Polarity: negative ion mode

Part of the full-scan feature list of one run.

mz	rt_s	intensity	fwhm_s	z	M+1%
174.825	828	7.1e0	3	-	-
153.871	828	8.1e0	2	-	-
102.928	828	7.1e0	5	-	-
172.834	829	2.4e1	10	-	-
144.923	829	1.9e1	7	-	-
216.852	829	1.1e1	5	-	-
199.806	829	7.6e0	5	-	-
145.930	830	9.1e0	2	-	-
199.854	830	2.4e1	3	-	-
101.929	830	1.2e1	7	-	-
705.432	830	7.8e0	5	-	-
178.853	831	1.3e1	4	-	-
132.873	831	6.1e0	5	-	-
326.178	831	6.1e0	4	-	-
421.243	831	1.2e1	4	-	-
128.933	831	9.1e0	5	-	-
270.866	831	8.1e0	5	-	-
293.185	832	1.3e1	4	-	-
135.896	832	6.9e0	5	-	-
219.838	832	4.1e0	6	-	-
129.934	832	3.0e0	7	-	-
485.281	832	3.8e1	4	-	-
199.851	832	2.9e1	7	-	-
713.176	832	1.3e1	6	-	-
457.792	832	7.2e0	5	-	-
114.935	833	2.1e1	14	-	-
741.467	833	8.1e0	4	-	-
170.831	833	2.8e1	9	-	-
162.984	833	6.1e0	5	-	-
178.858	834	9.9e0	7	-	-
265.144	834	7.1e0	7	-	-
161.881	835	9.4e0	2	-	-
815.479	836	1.0e1	5	-	-
745.570	836	4.1e0	4	-	-
170.838	836	2.4e1	3	-	-
172.869	836	1.4e1	5	-	-
137.006	837	1.9e1	7	-	-
321.220	837	6.1e0	5	-	-
183.015	837	1.0e1	4	-	-
101.933	838	2.1e1	5	-	-
189.850	838	6.2e0	3	-	-
174.865	838	2.1e1	4	-	-
184.867	839	9.1e0	3	-	-
325.186	840	3.7e1	9	-	-
149.006	840	2.0e1	3	-	-
113.929	840	1.5e1	5	-	-
625.963	840	1.0e1	3	-	-
239.059	840	2.6e1	4	-	-
341.720	840	5.1e0	4	-	-
606.047	841	2.4e1	6	-	-
533.040	841	1.8e1	5	-	-
558.081	841	1.6e1	3	-	-
153.872	841	5.1e0	4	-	-
485.283	841	3.7e1	25	-	-
144.921	841	2.4e1	11	-	-
662.965	841	1.0e1	5	-	-
606.032	842	2.5e1	6	-	-
112.983	842	1.5e1	5	-	-
713.189	842	1.4e1	7	-	-
637.146	842	1.0e1	4	-	-
326.184	842	9.1e0	4	-	-
135.901	842	8.1e0	5	-	-
265.152	842	5.1e0	6	-	-
117.928	842	4.4e1	43	-	-
170.833	843	3.0e1	18	-	-
598.013	843	2.6e1	8	-	-
174.863	843	2.2e1	5	-	-
405.266	844	2.6e1	8	-	-
125.902	844	1.0e1	4	-	-
561.046	844	2.9e1	12	-	-
631.957	844	1.1e1	6	-	-
925.220	845	9.3e0	4	-	-
102.931	845	9.1e0	9	-	-
976.169	845	8.1e0	5	-	-
120.901	845	7.7e0	5	-	-
113.927	846	2.4e1	7	-	-
687.894	846	5.1e0	3	-	-
239.058	846	2.2e1	4	-	-
117.926	847	3.2e1	6	-	-
125.928	847	2.8e1	19	-	-
118.929	847	1.6e1	6	-	-
544.035	847	1.9e1	5	-	-
406.265	847	9.2e0	5	-	-
326.175	847	7.1e0	4	-	-
149.010	848	2.7e1	10	-	-
429.802	848	7.1e0	5	-	-
741.472	848	7.1e0	5	-	-
136.892	848	3.0e1	8	-	-
606.040	848	2.2e1	5	1	56
172.833	848	1.8e1	5	-	-
632.975	848	6.1e0	4	-	-
101.927	849	1.5e1	14	-	-
532.043	849	2.6e1	7	-	-
225.022	849	2.2e1	5	-	-
180.859	849	1.2e1	2	-	-
224.033	850	4.5e1	8	-	-
598.012	850	2.4e1	5	-	-
588.987	850	3.1e1	7	-	-
272.796	850	1.4e1	4	-	-
583.995	850	1.1e1	4	-	-
697.479	850	6.1e0	4	-	-
596.004	851	2.4e1	2	-	-
168.840	851	1.7e1	6	-	-
308.755	851	7.1e0	6	-	-
368.976	851	8.1e0	3	-	-
208.831	852	1.2e1	4	-	-
137.009	852	2.2e1	16	-	-
199.854	853	3.7e1	6	-	-
457.785	853	1.0e1	7	-	-
125.898	853	9.4e0	5	-	-
117.929	853	4.3e1	9	-	-
114.935	853	2.1e1	14	-	-
486.297	853	8.1e0	5	-	-
183.016	855	1.1e1	5	-	-
405.264	856	2.5e1	5	-	-
208.823	856	1.4e1	3	-	-
172.872	857	1.1e1	4	-	-
146.929	857	8.1e0	5	-	-
325.187	857	4.6e1	9	-	-
325.183	858	4.3e1	8	-	-
102.935	858	1.7e1	5	-	-
263.172	858	7.1e0	4	-	-
637.156	858	7.1e0	3	-	-
117.926	858	3.7e1	3	-	-
125.930	858	2.7e1	7	-	-
118.898	858	1.3e1	4	-	-
180.867	858	9.1e0	4	-	-
113.929	860	1.3e1	5	-	-
101.930	860	1.6e1	9	-	-
200.858	861	2.1e1	4	-	-
123.898	861	5.5e0	3	-	-
136.891	861	3.4e1	8	-	-
118.916	861	1.3e1	4	-	-
815.504	861	9.1e0	8	-	-
112.985	863	1.9e1	8	-	-
170.832	864	2.2e1	11	-	-
101.936	864	1.4e1	6	-	-
208.828	864	1.2e1	6	-	-
128.931	865	9.5e0	3	-	-
476.195	865	5.1e0	5	-	-
485.278	866	2.1e1	4	-	-
118.899	866	1.1e1	4	-	-
161.872	866	8.1e0	5	-	-
325.183	866	3.7e1	5	-	-
405.271	866	2.8e1	4	-	-
174.863	867	1.7e1	3	-	-
145.921	867	8.0e0	5	-	-
118.925	868	1.5e1	4	-	-
169.891	868	6.1e0	5	-	-
210.827	869	5.1e0	4	-	-
125.895	869	9.3e0	5	-	-
128.928	869	7.1e0	4	-	-
200.859	870	2.6e1	6	-	-
216.852	870	1.6e1	7	-	-
135.894	870	1.2e1	7	-	-
325.187	870	4.5e1	7	-	-
137.011	870	1.8e1	5	-	-
137.007	871	2.1e1	15	-	-
199.853	871	4.6e1	10	-	-
113.928	872	1.7e1	11	-	-
274.785	872	1.0e1	4	-	-
172.836	872	2.9e1	5	-	-
421.221	872	1.7e1	4	-	-
183.858	873	1.0e1	3	-	-
406.274	873	1.0e1	8	-	-
655.432	874	2.7e1	4	-	-
144.922	874	3.3e1	12	-	-
102.940	874	1.8e1	6	-	-
353.208	874	9.1e0	5	-	-
200.855	875	2.7e1	6	-	-
137.012	875	1.8e1	5	-	-
197.858	875	1.3e1	4	-	-
201.855	875	1.0e1	5	-	-
170.835	876	1.8e1	4	-	-
118.931	876	1.6e1	8	-	-
263.164	876	8.1e0	8	-	-
713.171	877	1.5e1	3	-	-
421.226	877	1.7e1	5	-	-
112.983	878	1.5e1	5	-	-
397.219	879	9.1e0	9	-	-
168.835	879	1.3e1	5	-	-
447.248	879	5.2e0	4	-	-
815.502	880	1.5e1	5	-	-
197.856	880	8.1e0	7	-	-
325.186	881	4.4e1	4	-	-
293.177	881	2.8e1	6	-	-
114.937	881	2.3e1	3	-	-
293.182	881	2.3e1	5	-	-
263.167	881	9.7e0	8	-	-
407.263	881	6.6e0	5	-	-
681.299	882	2.4e1	5	-	-
113.927	882	1.7e1	7	-	-
135.897	882	1.2e1	7	-	-
308.744	882	9.1e0	5	-	-
737.542	882	6.1e0	5	-	-
112.986	883	1.7e1	7	-	-
212.825	883	7.0e0	4	-	-
409.250	883	2.3e1	6	-	-
172.831	884	1.5e1	3	-	-
173.876	884	5.1e0	5	-	-
457.800	884	8.1e0	5	-	-
713.177	885	2.1e1	5	-	-
114.937	885	2.2e1	5	-	-
101.931	886	2.4e1	13	-	-
123.903	886	1.9e1	6	-	-
168.833	886	1.0e1	6	-	-
118.894	886	1.0e1	4	-	-
216.855	887	1.8e1	12	-	-
465.326	887	1.1e1	7	-	-
926.221	887	8.1e0	6	-	-
118.933	888	1.4e1	6	-	-
308.748	888	1.2e1	4	-	-
494.103	888	6.7e0	5	-	-
114.933	888	1.9e1	5	-	-
263.162	888	8.5e0	3	-	-
138.897	888	5.1e0	5	-	-
174.868	889	2.8e1	12	-	-
838.906	889	4.1e0	3	-	-
144.924	889	3.6e1	16	-	-
102.935	890	2.2e1	12	-	-
815.496	890	1.2e1	4	-	-
299.782	890	1.1e1	5	-	-
202.930	890	4.1e0	3	-	-
170.839	890	1.3e1	4	-	-
316.766	890	6.1e0	4	-	-
125.899	891	1.1e1	3	-	-
146.926	891	1.5e1	6	-	-
162.844	891	9.8e0	3	-	-
120.896	891	7.1e0	7	-	-
125.875	891	7.1e0	4	-	-
136.893	893	3.5e1	7	-	-
112.987	893	2.0e1	9	-	-
485.278	895	2.5e1	5	-	-
101.928	895	2.4e1	4	-	-
310.746	895	1.2e1	6	-	-
208.825	896	1.5e1	5	-	-
172.868	897	1.6e1	8	-	-
406.268	898	2.2e1	15	-	-
705.447	898	1.7e1	6	-	-
114.932	899	2.8e1	6	-	-
201.855	900	1.8e1	5	-	-
144.920	900	4.3e1	8	-	-
112.986	900	2.3e1	14	-	-
118.904	900	1.1e1	4	-	-
341.715	900	9.8e0	4	-	-
174.866	901	2.7e1	5	-	-
118.931	901	1.7e1	7	-	-
123.900	901	8.1e0	4	-	-
308.753	902	1.6e1	5	-	-
815.479	902	1.4e1	8	-	-
210.823	902	9.1e0	7	-	-
208.829	903	2.0e1	4	-	-
283.778	903	1.2e1	5	-	-
236.823	903	7.1e0	6	-	-
274.784	903	2.6e1	6	-	-
705.439	903	1.7e1	6	-	-
145.927	903	1.6e1	3	-	-
102.937	904	2.1e1	6	-	-
457.317	904	1.3e1	6	-	-
713.182	905	2.2e1	4	-	-
276.791	905	1.7e1	6	-	-
299.784	906	1.8e1	4	-	-
667.525	906	8.7e0	8	-	-
485.287	907	3.0e1	10	-	-
114.933	907	2.8e1	5	-	-
208.823	907	2.0e1	10	-	-
172.864	907	1.7e1	16	-	-
113.926	908	2.9e1	12	-	-
705.455	908	2.0e1	6	-	-
197.858	908	1.6e1	11	-	-
123.900	908	1.2e1	3	-	-
174.864	908	3.2e1	3	-	-
341.711	908	1.3e1	4	-	-
102.937	909	2.0e1	4	-	-
112.983	911	2.9e1	5	-	-
218.822	911	1.7e1	7	-	-
293.179	911	4.4e1	20	-	-
118.930	911	2.5e1	8	-	-
174.869	912	3.3e1	3	-	-
290.780	912	1.5e1	4	-	-
101.933	912	3.9e1	24	-	-
198.865	913	1.5e1	3	-	-
408.678	913	8.1e0	4	-	-
197.855	914	1.6e1	4	-	-
465.329	914	1.3e1	3	-	-
127.938	914	8.1e0	5	-	-
325.186	914	4.1e1	4	-	-
114.934	914	3.9e1	4	-	-
113.929	914	3.2e1	10	-	-
201.854	915	2.4e1	5	-	-
376.719	915	1.3e1	6	-	-
283.778	915	2.1e1	4	-	-
308.747	915	2.0e1	4	-	-
123.904	915	1.6e1	13	-	-
142.937	915	1.5e1	7	-	-
114.937	916	3.5e1	3	-	-
112.987	916	2.9e1	5	-	-
198.861	917	1.3e1	5	-	-
213.862	917	1.0e1	5	-	-
125.929	918	4.7e1	29	-	-
339.207	918	1.0e1	4	-	-
663.006	919	2.1e1	4	-	-
276.793	919	1.8e1	5	-	-
118.900	919	1.2e1	6	-	-
218.816	919	1.0e1	5	-	-
265.152	919	7.1e0	4	-	-
406.274	920	3.1e1	5	-	-
660.005	920	2.3e1	4	-	-
734.994	920	1.8e1	3	-	-
370.792	920	1.3e1	5	-	-
681.041	920	1.7e1	5	-	-
606.073	921	1.2e1	5	-	-
397.228	921	9.4e0	4	-	-
102.930	921	1.4e1	7	-	-
169.880	922	1.6e1	5	-	-
699.482	922	9.1e0	3	-	-
174.865	923	2.8e1	9	-	-
118.902	923	8.0e0	3	-	-
457.317	923	3.3e1	9	-	-
485.288	923	3.1e1	5	-	-
135.899	923	1.5e1	5	-	-
700.511	924	1.0e1	3	-	-
408.683	924	1.0e1	5	-	-
294.187	924	6.1e0	5	-	-
714.177	925	1.2e1	7	-	-
174.870	926	2.3e1	5	-	-
208.829	926	1.6e1	2	-	-
383.707	927	1.2e1	8	-	-
316.776	928	2.1e1	5	-	-
713.188	928	3.5e1	3	-	-
316.783	928	2.3e1	6	-	-
202.860	929	1.2e1	4	-	-
325.184	930	3.8e1	7	-	-
174.866	930	3.4e1	3	-	-
102.935	930	2.1e1	9	-	-
123.904	930	1.0e1	8	-	-
406.267	930	3.4e1	6	-	-
201.857	931	3.5e1	14	-	-
141.924	931	1.4e1	4	-	-
132.869	931	9.1e0	6	-	-
267.788	931	9.0e0	3	-	-
293.176	931	4.1e1	10	-	-
184.865	931	2.9e1	6	-	-
176.864	931	1.7e1	6	-	-
136.894	932	3.7e1	17	-	-
306.749	932	1.2e1	6	-	-
485.286	933	2.8e1	5	-	-
169.875	933	1.4e1	8	-	-
190.860	933	1.2e1	6	-	-
118.904	933	1.1e1	5	-	-
114.935	933	3.9e1	17	-	-
384.723	933	1.0e1	4	-	-
325.189	934	3.7e1	8	-	-
925.228	934	2.5e1	5	-	-
451.318	934	1.0e1	5	-	-
1001.279	934	9.2e0	4	-	-
628.429	935	8.1e0	3	-	-
136.891	935	3.9e1	3	-	-
234.818	936	2.6e1	7	-	-
276.787	936	1.6e1	8	-	-
263.169	936	1.5e1	4	-	-
102.933	937	1.9e1	6	-	-
174.869	937	2.4e1	4	-	-
208.825	937	1.8e1	6	-	-
202.864	937	8.1e0	4	-	-
485.291	938	2.9e1	4	-	-
113.927	938	4.5e1	31	-	-
118.927	938	2.9e1	15	-	-
217.858	938	1.5e1	5	-	-
483.329	938	7.1e0	5	-	-
197.860	939	1.9e1	4	-	-
815.501	939	1.8e1	4	-	-
309.747	939	8.1e0	4	-	-
374.721	939	2.7e1	4	-	-
274.788	940	3.4e1	9	-	-
234.825	940	2.7e1	7	-	-
628.455	940	9.2e0	4	-	-
926.254	941	2.3e1	7	-	-
714.197	941	1.5e1	7	-	-
392.687	941	1.1e1	5	-	-
376.708	941	1.4e1	2	-	-
141.926	942	1.5e1	8	-	-
492.096	942	6.8e0	3	-	-
274.795	942	2.7e1	4	-	-
189.850	942	1.5e1	6	-	-
267.792	942	1.4e1	5	-	-
236.814	942	1.1e1	8	-	-
494.104	942	1.1e1	7	-	-
135.894	942	9.4e0	3	-	-
202.855	943	9.1e0	6	-	-
273.778	943	7.1e0	4	-	-
114.934	944	3.8e1	21	-	-
293.181	944	3.6e1	9	-	-
184.864	944	2.8e1	17	-	-
218.824	945	2.0e1	8	-	-
926.217	945	1.9e1	5	-	-
272.796	945	2.7e1	5	-	-
183.861	945	1.6e1	7	-	-
290.785	945	1.2e1	4	-	-
137.011	945	9.1e0	4	-	-
